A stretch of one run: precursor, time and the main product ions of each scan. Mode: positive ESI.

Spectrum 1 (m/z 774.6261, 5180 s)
184.036 999
731.666 206
756.692 174
714.536 85
739.854 68
633.794 50
758.480 40

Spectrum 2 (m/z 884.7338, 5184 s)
183.966 999
824.586 143
866.669 95
867.516 85
825.647 64
601.605 46
628.096 41

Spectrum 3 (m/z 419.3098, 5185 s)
149.021 999
360.833 530
135.079 273
359.040 134
318.964 126
222.972 113
275.969 106
207.969 105
401.241 98
361.164 82
316.939 79
123.078 61
297.016 58
133.083 53
308.110 52
223.987 52
155.943 46
213.761 44

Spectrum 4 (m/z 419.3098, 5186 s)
275.074 999
127.055 454
401.267 296
293.189 269
402.208 179
148.988 163
359.068 160
361.040 136
85.047 68
376.189 46
375.160 46

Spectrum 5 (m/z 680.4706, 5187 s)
662.413 999
663.435 759
620.439 544
624.421 455
672.077 298
584.292 220
608.535 173
636.442 165
622.852 154
621.958 148
619.298 146
456.163 133
645.477 131
595.286 130
634.383 117
297.214 115
568.345 114
506.253 112
658.133 101
552.402 94
594.092 93
496.572 91
497.690 90
603.549 86
311.336 81
590.306 81
366.705 78
406.689 69

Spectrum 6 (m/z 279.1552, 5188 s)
149.021 999
219.037 500
222.972 388
207.971 348
95.084 331
109.099 329
261.217 301
206.969 284
121.099 268
135.115 263
218.904 258
123.115 250
107.084 221
261.167 197
223.975 180
182.989 177
236.999 177
123.079 166
205.971 163
224.973 157
125.094 149
130.084 149
137.094 143
201.042 137
237.044 136
235.997 122
191.101 115
149.131 113

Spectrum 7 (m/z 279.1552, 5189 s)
261.122 999
205.073 679
279.152 481
219.047 306
166.993 264
233.163 254
149.155 234
243.238 104
137.049 101
237.127 98
223.142 87
221.001 78
156.031 71
235.925 62
141.057 59
250.970 46

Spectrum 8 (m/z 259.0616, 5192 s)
241.081 999
217.035 786
199.088 406
215.159 317
241.964 262
185.189 225
231.176 203
156.954 198
223.262 187
175.050 175
199.905 136
213.076 133
226.837 114
232.057 111
229.126 91
147.044 81
240.216 81
198.073 78
177.194 76
165.066 76
136.947 74
133.128 69
135.103 67
152.015 62
161.148 54
201.166 54
153.836 53
153.125 53

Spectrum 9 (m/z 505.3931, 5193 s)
487.406 999
488.492 445
496.752 397
445.166 367
447.252 268
446.034 150
461.265 127
492.056 101
469.387 91
179.023 84
387.150 82
462.183 81
448.212 78
417.326 77
449.435 65
173.123 64
348.149 61
322.281 60
441.664 57
477.337 56
407.310 55
249.203 50
422.215 49
428.279 47
391.422 47
459.734 46
347.236 45
335.231 45

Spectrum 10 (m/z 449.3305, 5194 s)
431.416 999
389.172 903
391.037 496
432.288 342
290.208 131
390.151 114
291.308 111
375.234 107
413.233 106
406.110 104
403.447 97
405.346 86
142.105 83
407.182 74
178.967 71
365.105 70
309.213 68
361.140 67
347.397 64
307.158 64
308.219 63
289.099 62
319.127 59
371.190 56
363.656 53
360.170 51
252.044 49
367.401 45

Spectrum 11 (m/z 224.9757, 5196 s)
207.132 999
179.115 231
208.106 224
168.058 219
165.092 196
164.151 117
125.110 99
140.183 96
141.107 96
149.118 93
182.214 83
95.127 81
183.236 80
189.029 76
161.034 72
197.184 65
151.050 59
192.200 52
150.080 40

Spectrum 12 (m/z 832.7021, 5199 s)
183.996 999
814.485 89
745.558 53
184.999 42
577.177 40

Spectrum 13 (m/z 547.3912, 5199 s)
305.133 999
193.010 165
133.084 105
263.014 100
467.214 53

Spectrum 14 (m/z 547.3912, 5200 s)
305.204 999
435.217 648
530.429 515
323.118 246
529.507 236
487.212 140
489.283 83
417.286 77
528.826 70

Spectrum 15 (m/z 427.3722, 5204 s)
111.043 999
129.053 648
101.058 595
312.919 127
300.948 98
353.187 79
185.114 61
234.109 60
203.126 60
295.147 54
95.084 44

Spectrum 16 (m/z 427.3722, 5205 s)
269.146 999
287.173 223
409.257 143
128.981 131
367.067 110
410.299 89
315.203 45

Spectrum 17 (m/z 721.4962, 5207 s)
184.015 999
703.681 506
703.011 316
704.562 286
661.321 285
663.336 190
662.509 146
677.216 135
561.292 84
185.037 82
691.038 80
643.702 68
533.508 68
603.481 61
675.350 58
679.315 58
648.270 57
430.180 56
490.471 56
685.475 56
689.563 54
413.180 50
485.296 49
537.651 47
645.313 46
686.557 43
539.145 40

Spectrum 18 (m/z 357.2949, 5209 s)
115.037 999
287.003 293
357.292 238
315.007 221
207.964 199
332.931 177
224.974 173
296.917 169
273.973 128
314.919 119
274.964 117
285.180 115
272.913 114
267.001 111
133.083 111
296.291 98
339.190 97
109.100 93
123.115 92
241.944 89
339.267 88
333.935 79
115.852 73
315.219 69
332.844 69
202.782 68
124.977 67
130.079 65

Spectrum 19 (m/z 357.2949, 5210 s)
245.189 999
339.265 790
297.004 461
115.009 453
340.224 283
269.159 255
133.044 250
311.211 179
227.149 159
321.211 128
283.214 125
329.186 108
313.310 94
257.118 94
298.177 73
327.350 72
169.042 69
277.176 64
113.098 63
293.266 55
299.112 51
225.137 50
163.178 49
216.871 44
152.993 42
315.325 42

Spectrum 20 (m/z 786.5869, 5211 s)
183.938 999
768.463 236
726.276 133
769.488 123
727.720 101
728.573 86
756.199 76
743.586 70
504.386 70
698.346 56
551.498 56
558.439 55
738.733 53
742.470 52
751.484 50
754.640 48
645.640 46
765.061 44

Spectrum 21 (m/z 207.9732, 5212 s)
190.151 999
180.185 418
165.105 357
163.106 300
191.135 270
167.051 270
162.159 200
151.168 200
174.088 177
110.089 137
189.206 114
161.114 112
150.187 100
123.097 96
124.147 93
178.187 91
179.145 82
129.047 74
181.053 71

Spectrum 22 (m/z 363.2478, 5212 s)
305.037 999
266.998 635
242.941 507
149.021 411
262.990 289
302.973 266
307.105 194
220.944 174
222.974 163
264.997 142
266.001 113
223.975 78
320.961 75
345.213 68
251.042 68
133.084 66
181.020 59
107.966 55
345.163 44
205.963 41

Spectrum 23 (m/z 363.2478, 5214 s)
247.071 999
345.273 539
303.064 470
305.058 267
99.110 229
265.159 213
346.318 183
148.968 155
304.101 115
317.335 90
195.177 81
321.147 70
327.120 68

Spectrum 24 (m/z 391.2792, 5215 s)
279.071 999
148.938 744
113.018 268
261.011 257
166.918 158
373.309 96
331.194 41

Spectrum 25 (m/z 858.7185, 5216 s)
183.998 999
841.527 109
594.450 47

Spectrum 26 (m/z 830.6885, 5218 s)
183.977 999
813.148 121
772.827 61

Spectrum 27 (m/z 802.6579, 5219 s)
184.033 999
784.503 125
759.495 107
742.617 92

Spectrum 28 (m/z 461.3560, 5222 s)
222.973 999
149.021 402
223.974 369
224.975 207
459.183 184
179.024 180
137.998 151
403.225 88
109.100 85
95.084 78
123.116 62
195.098 62
97.100 61
271.149 57
235.201 57
400.991 54
135.114 49
121.099 49
346.045 46
229.759 45
169.183 42

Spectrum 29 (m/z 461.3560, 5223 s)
443.339 999
403.286 855
444.232 589
401.160 572
417.195 240
289.227 234
425.303 224
431.152 189
321.289 181
307.275 152
155.186 116
419.233 108
303.149 108
445.207 104
402.296 102
405.202 95
305.344 95
301.188 92
376.313 90
327.362 89
233.154 84
329.150 77
377.255 74
141.125 71
358.113 69
384.721 66
432.016 65
373.066 63

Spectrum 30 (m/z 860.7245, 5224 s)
183.981 999
843.496 608
842.457 371
803.058 201
185.026 177
186.048 177
801.919 133
713.734 105
773.594 105
800.791 103
719.784 93
824.550 90
587.760 89
818.034 81
551.330 71
676.709 70
589.853 64
838.913 64
675.744 61
618.511 59
412.352 56
782.517 55
328.328 54
776.173 54
712.104 53
361.101 52
624.324 51
532.341 48

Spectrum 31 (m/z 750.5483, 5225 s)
184.070 999
400.991 215
185.074 214
398.990 110
399.992 93
186.075 87
387.285 50

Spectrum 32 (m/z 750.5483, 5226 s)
691.966 999
732.603 965
390.328 881
364.283 712
183.940 608
733.394 457
690.198 366
387.285 361
692.951 273
361.292 240
707.474 226
665.061 220
666.107 185
741.023 182
714.664 151
673.156 137
610.059 114
688.587 108
706.646 105
668.076 94
693.711 88
564.312 87
587.571 86
696.559 85
705.653 85
627.641 84
185.052 80
731.698 78

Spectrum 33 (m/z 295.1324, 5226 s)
137.998 999
179.024 843
123.079 681
224.975 681
207.096 640
277.194 613
109.100 589
95.084 535
207.973 481
116.967 454
161.998 385
123.115 382
251.986 378
237.104 375
222.974 352
237.054 329
135.115 327
193.027 314
149.130 303
277.158 301
208.982 284
221.113 265
178.969 241
237.017 239
235.125 233
277.260 232
180.913 226
121.099 218

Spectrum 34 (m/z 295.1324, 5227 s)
277.172 999
237.122 241
179.099 188
235.049 186
249.130 167
278.180 99
253.071 97
250.126 72
123.048 64
207.205 55
157.110 44
211.119 43
241.143 41
198.106 40
183.084 40

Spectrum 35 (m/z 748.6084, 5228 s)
184.015 999
731.550 237
730.621 170
364.289 132
690.209 128
607.522 97
688.453 86
185.068 82
385.274 77
729.665 52
691.063 48
716.465 46
563.738 44

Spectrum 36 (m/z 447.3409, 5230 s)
289.126 999
141.074 543
429.362 349
307.169 341
430.371 125
387.214 101
99.126 85
405.403 75
389.031 74
288.199 69
403.459 58
292.102 43
431.245 42
237.099 41
310.292 41

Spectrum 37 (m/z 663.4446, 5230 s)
495.258 999
551.319 691
607.381 189
439.196 137

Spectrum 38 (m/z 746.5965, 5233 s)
183.954 999
605.571 349
547.285 154
728.626 101
729.585 97
688.265 49
703.556 42

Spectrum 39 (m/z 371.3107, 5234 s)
195.033 999
111.042 773
129.053 599
101.058 322
116.966 211
133.084 208
285.006 179
268.260 143
104.991 142
147.063 140
106.085 122
355.065 110
285.899 102
268.948 77
310.992 77
329.082 67
266.998 48
177.109 46
291.007 41

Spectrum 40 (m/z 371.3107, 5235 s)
259.142 999
355.055 309
241.075 281
147.021 219
128.972 176
353.186 162
311.129 90
354.095 75
313.137 54
111.012 52

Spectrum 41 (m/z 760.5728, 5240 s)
184.028 999
742.580 128
743.596 126
505.175 57
702.245 50
675.438 47
504.271 43
547.330 42
703.120 40

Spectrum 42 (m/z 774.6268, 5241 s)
184.037 999
731.614 146
756.462 93
714.515 88
757.667 65
744.781 42

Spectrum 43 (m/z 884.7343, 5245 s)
183.963 999
866.760 183
867.593 100
825.932 62
823.948 48
184.974 46
616.557 44

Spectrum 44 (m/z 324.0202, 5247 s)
263.938 999
264.938 536
306.215 136
305.225 108
307.189 48

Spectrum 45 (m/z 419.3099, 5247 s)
149.021 999
360.833 524
135.078 290
318.962 145
207.960 102
117.067 86
275.967 72
316.935 59
359.043 55
401.241 55
109.100 53
351.752 51
220.133 40
95.922 40

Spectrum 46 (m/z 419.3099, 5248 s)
275.074 999
127.022 430
293.205 338
419.304 318
401.250 305
359.045 208
148.997 139
402.139 126
361.007 75
85.066 66
274.031 54

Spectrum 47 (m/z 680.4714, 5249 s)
662.534 999
663.513 872
624.366 469
620.475 273
622.067 232
671.346 146
461.304 112
623.419 107
441.513 95
619.720 89
592.474 82
506.541 81
606.411 80
636.525 77
653.138 76
466.389 73
608.614 71
438.368 69
595.344 68
534.784 67
529.376 63
627.616 62
583.427 62
284.264 59
617.297 59
325.397 58
508.280 57
607.468 56

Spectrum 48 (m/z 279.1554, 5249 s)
149.021 999
219.037 637
205.970 415
207.971 326
95.084 325
123.115 248
236.998 240
222.974 236
218.905 221
201.044 213
261.215 204
206.970 203
109.099 193
182.990 172
137.094 149
163.109 143
243.208 142
237.046 139
137.130 137
116.966 136
261.160 132
147.114 121
123.078 118
119.083 110
125.094 110
161.130 108
121.101 107
151.082 106

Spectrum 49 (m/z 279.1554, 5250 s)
204.999 999
261.219 861
262.157 454
219.173 382
166.934 377
236.176 204
237.075 200
148.988 189
215.155 158
221.093 138
163.104 135
223.242 122
191.023 105
244.090 96
217.162 94
251.184 90
234.021 83
233.062 80
135.036 75
136.996 63
231.031 61
167.897 60
201.116 56
195.016 52
213.105 48
203.191 48

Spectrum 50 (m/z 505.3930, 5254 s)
487.363 999
488.418 657
496.792 511
445.299 452
447.327 257
446.125 96
463.354 96
421.176 94
470.370 91
489.412 86
203.128 71
475.288 65
443.291 59
462.294 57
431.283 51
379.306 50
417.496 48
411.331 47
459.234 46
423.152 44
427.660 43
448.383 42
483.889 41

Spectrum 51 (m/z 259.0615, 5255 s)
241.184 999
217.054 432
199.108 282
242.145 271
203.141 184
185.023 164
230.910 154
147.136 120
213.201 112
121.082 110
171.148 108
215.136 95
135.171 92
198.046 88
201.143 86
177.997 80
227.285 77
218.141 74
175.188 68
215.954 65
224.069 63
170.109 63
199.950 59
132.001 52
184.124 44
157.109 42
173.886 42
179.174 40

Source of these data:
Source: Homo sapiens
MS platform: LTQ Orbitrap Velos
Sample: extract: MPLEx chloroform/methanol, organic phase (lipids); strain: Calu-3; material: cultured lung cells, lipid extract; time: 12 h; treatment: mock infection; method: lipidomics LC-MS/MS, positive mode, C18 column, LTQ Orbitrap Velos
Title: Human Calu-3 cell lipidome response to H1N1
